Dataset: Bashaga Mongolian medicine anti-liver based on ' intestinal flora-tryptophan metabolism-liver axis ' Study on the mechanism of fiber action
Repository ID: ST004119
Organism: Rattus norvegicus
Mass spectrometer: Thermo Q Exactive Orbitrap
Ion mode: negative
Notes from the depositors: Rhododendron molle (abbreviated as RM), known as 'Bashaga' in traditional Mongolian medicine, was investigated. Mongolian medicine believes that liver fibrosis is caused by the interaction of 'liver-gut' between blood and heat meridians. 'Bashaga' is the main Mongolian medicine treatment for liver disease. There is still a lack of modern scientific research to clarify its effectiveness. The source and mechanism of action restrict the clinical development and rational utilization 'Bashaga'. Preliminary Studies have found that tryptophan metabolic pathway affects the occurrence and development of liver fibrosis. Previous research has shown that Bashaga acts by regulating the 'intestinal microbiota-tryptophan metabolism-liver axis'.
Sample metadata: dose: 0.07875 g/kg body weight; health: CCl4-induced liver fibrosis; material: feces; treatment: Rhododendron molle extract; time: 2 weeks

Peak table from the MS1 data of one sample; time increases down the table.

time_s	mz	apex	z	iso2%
716	134.9206	8.5e4	-	-
716	162.9389	8.4e4	-	-
716	374.2006	8.0e4	-	-
716	757.6291	4.3e4	-	-
716	134.8520	4.1e4	-	-
716	417.2101	3.1e4	-	-
718	137.0093	3.3e5	-	-
718	121.0282	3.3e5	-	-
718	115.9156	2.9e5	-	-
718	264.9444	2.2e5	-	-
718	427.1790	1.1e5	-	-
718	177.9076	9.2e4	-	-
718	149.0094	8.5e4	-	-
718	204.9313	8.0e4	-	-
718	145.9178	7.4e4	-	-
718	109.9983	6.9e4	-	-
718	228.9041	6.9e4	-	-
718	400.1473	6.4e4	-	-
718	215.8162	4.1e4	-	-
718	214.9527	3.6e4	-	-
720	457.3685	6.5e4	-	-
720	225.8693	6.3e4	-	-
720	163.8809	6.1e4	-	-
722	654.4580	9.7e4	-	-
722	284.8411	3.1e4	-	-
724	407.1891	2.0e5	1	-
724	479.1291	4.8e4	-	-
726	459.3479	5.6e5	-	-
726	511.3094	3.9e5	1	-
726	593.4781	3.3e5	1	-
726	394.1514	2.0e5	-	-
726	517.0564	1.4e5	-	-
726	592.4656	1.2e5	-	-
726	515.0595	1.1e5	-	-
726	456.8387	1.1e5	-	-
726	519.0530	9.8e4	-	-
726	163.0251	5.8e4	-	-
726	220.8724	5.2e4	-	-
726	144.9636	4.5e4	-	-
726	162.0186	4.2e4	-	-
729	525.2886	1.9e5	1	-
729	499.3099	1.9e5	-	-
729	369.1733	1.6e5	1	-
729	510.3407	6.4e4	-	-
729	596.9637	5.8e4	-	-
729	596.2869	5.2e4	-	-
729	155.0353	5.0e4	-	-
729	377.1608	4.2e4	-	-
731	451.3791	5.3e5	1	-
731	551.3043	2.0e5	1	-
731	383.1894	8.5e4	-	-
733	617.5105	2.5e5	-	-
733	497.2574	1.4e5	1	-
733	536.3563	6.6e4	-	-
735	341.2694	3.1e5	-	-
737	904.8535	2.1e5	1	73
737	224.8030	1.5e5	-	-
737	902.8558	1.4e5	-	-
737	908.8484	1.2e5	-	-
737	519.3716	8.6e4	-	-
737	146.9587	7.8e4	-	-
737	600.5200	6.5e4	-	-
737	629.5098	5.9e4	-	-
737	910.8437	5.5e4	-	-
739	497.2941	1.4e5	1	-
739	369.3369	1.1e5	-	-
739	614.9522	9.1e4	-	-
739	235.8194	8.4e4	-	-
739	362.7141	8.3e4	-	-
739	550.2818	7.8e4	-	-
739	500.3128	6.5e4	-	-
739	495.3145	5.1e4	-	-
739	691.3864	4.7e4	-	-
741	521.2575	1.7e5	-	-
741	507.4410	6.4e4	-	-
741	353.1422	4.6e4	-	-
741	493.3331	3.9e4	-	-
744	558.9242	1.6e5	-	-
744	560.9209	5.9e4	-	-
746	532.9251	5.0e5	1	34
746	669.3099	1.2e5	-	-
746	368.9368	1.1e5	-	-
746	123.9008	1.0e5	-	-
746	221.7999	7.4e4	-	-
746	888.8577	7.3e4	-	-
748	366.9397	2.6e5	-	-
748	163.9072	9.3e4	-	-
748	200.9540	7.1e4	-	-
748	303.8834	4.4e4	-	-
750	704.5200	4.2e4	-	-
752	718.4998	1.3e5	-	-
752	469.2624	8.8e4	-	-
754	297.2432	3.2e5	-	-
754	140.0243	6.8e4	-	-
754	143.9210	5.7e4	-	-
754	236.9789	5.2e4	-	-
757	525.3249	1.2e5	1	-
757	118.9255	1.2e5	-	-
757	505.2630	1.2e5	1	-
757	196.0256	8.1e4	-	-
757	726.6237	6.5e4	-	-
757	249.9200	5.7e4	-	-
757	158.0349	3.1e4	-	-
757	647.4880	2.9e4	-	-
759	226.9087	3.1e5	-	-
759	218.9055	3.0e5	-	-
759	169.0145	1.9e5	1	-
759	395.1890	1.9e5	-	-
759	184.9139	1.5e5	-	-
759	397.3684	1.2e5	-	-
759	679.3507	1.1e5	-	-
759	198.9035	1.1e5	-	-
759	134.8637	1.0e5	-	-
759	226.8008	1.0e5	-	-
759	166.0216	9.6e4	-	-
759	245.8892	9.3e4	-	-
759	176.0455	6.8e4	-	-
759	124.9538	6.4e4	-	-
759	488.8799	5.8e4	-	-
759	355.1957	5.3e4	-	-
759	136.9692	4.0e4	-	-
761	150.9967	3.7e5	-	-
761	220.9480	2.5e5	-	-
761	132.0191	1.4e5	-	-
761	125.9276	9.9e4	-	-
761	187.0253	7.2e4	-	-
761	382.9426	4.9e4	-	-
761	537.3245	3.8e4	-	-
763	247.8986	1.8e5	-	-
763	141.0195	1.3e5	-	-
763	243.9117	1.1e5	-	-
763	244.9031	9.7e4	-	-
763	121.0031	8.1e4	-	-
763	600.5201	6.0e4	-	-
763	245.8814	5.6e4	-	-
763	475.8812	5.6e4	-	-
763	535.8578	5.0e4	-	-
763	149.9871	4.8e4	-	-
765	617.5105	4.3e5	1	-
765	182.9184	3.5e5	-	-
765	197.9056	3.3e5	-	-
765	245.9025	3.1e5	-	-
765	743.6147	2.4e5	-	-
765	243.8889	1.8e5	-	-
765	243.8860	1.7e5	-	-
765	142.9228	1.6e5	-	-
765	554.8628	1.5e5	-	-
765	121.9982	1.5e5	-	-
765	426.3668	1.2e5	-	-
765	107.9548	1.2e5	-	-
765	199.9010	1.2e5	-	-
765	203.0203	1.2e5	-	-
765	146.9587	9.8e4	-	-
765	438.1777	9.2e4	-	-
765	390.9035	8.4e4	-	-
765	114.0084	8.3e4	-	-
765	639.8403	8.3e4	-	-
765	107.0237	8.3e4	-	-
765	218.8758	7.4e4	-	-
765	243.8822	7.1e4	-	-
765	146.9709	7.0e4	-	-
765	163.0251	6.2e4	-	-
765	106.0397	5.9e4	-	-
765	481.1236	5.6e4	-	-
765	537.8731	4.9e4	-	-
765	162.0127	3.4e4	-	-
765	149.9854	3.0e4	-	-
765	313.1740	3.0e4	-	-
765	281.9918	2.8e4	-	-
767	115.9151	1.9e5	-	-
767	115.9159	1.8e5	-	-
767	116.0240	1.1e5	-	-
767	228.9041	1.1e5	-	-
767	136.0252	7.8e4	-	-
767	240.9019	7.8e4	-	-
767	165.9156	7.7e4	-	-
767	241.8987	7.0e4	-	-
767	509.0533	6.2e4	-	-
767	150.9199	5.8e4	-	-
767	221.0813	5.6e4	-	-
767	927.7368	5.3e4	-	-
767	244.0014	5.2e4	-	-
767	560.8580	3.0e4	-	-
772	623.4991	5.4e4	-	-
774	580.9698	2.0e5	-	-
774	578.9721	2.0e5	-	-
774	427.2285	1.1e5	-	-
774	326.8344	8.5e4	-	-
